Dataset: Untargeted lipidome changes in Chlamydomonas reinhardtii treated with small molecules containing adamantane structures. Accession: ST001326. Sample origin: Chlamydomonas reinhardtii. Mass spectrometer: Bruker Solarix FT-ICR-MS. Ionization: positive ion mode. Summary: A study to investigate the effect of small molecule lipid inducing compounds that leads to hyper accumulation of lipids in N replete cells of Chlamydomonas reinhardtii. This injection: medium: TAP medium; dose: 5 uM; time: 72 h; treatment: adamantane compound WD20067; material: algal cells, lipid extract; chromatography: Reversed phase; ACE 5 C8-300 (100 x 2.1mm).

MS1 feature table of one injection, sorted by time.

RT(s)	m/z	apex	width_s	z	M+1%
1522	151.725	4.2e6	13	-	-
1522	151.727	4.0e6	11	-	-
1522	151.715	4.0e6	10	-	-
1522	1515.660	3.7e6	14	1	94
1522	1515.876	2.9e6	11	-	-
1522	953.583	2.9e6	11	-	-
1522	843.589	2.8e6	37	-	-
1522	816.432	4.9e6	25	1	53
1522	704.487	4.4e6	13	-	-
1522	1445.582	2.1e6	13	1	87
1522	1491.876	2.1e6	19	1	46
1523	758.830	4.3e6	8	-	-
1523	704.510	3.2e6	15	1	43
1523	1472.003	3.2e6	14	1	90
1523	952.502	3.1e6	36	-	-
1523	758.179	2.8e6	8	-	-
1523	758.120	2.1e6	8	-	-
1523	379.352	2.1e6	9	-	-
1523	758.055	2.0e6	9	1	66
1524	189.892	5.4e6	17	-	-
1524	704.459	4.2e6	17	1	47
1524	952.575	5.3e6	34	-	-
1524	758.862	3.4e6	9	-	-
1524	732.274	2.9e6	8	-	-
1525	183.138	6.1e6	7	-	-
1525	253.180	5.2e6	23	-	-
1526	732.319	8.3e6	9	-	-
1526	818.608	4.6e6	22	-	-
1526	843.635	3.9e6	29	-	-
1526	705.490	1.9e6	13	-	-
1526	1932.265	5.3e6	25	-	-
1526	1489.867	3.8e6	19	1	100
1526	730.471	2.3e6	17	1	51
1526	800.520	2.1e6	27	1	64
1527	1474.040	6.2e6	16	1	90
1527	1489.664	4.8e6	19	1	96
1527	732.208	3.9e6	9	-	-
1527	732.154	2.4e6	3	-	-
1527	745.058	2.1e6	16	1	47
1527	646.774	1.9e6	7	-	-
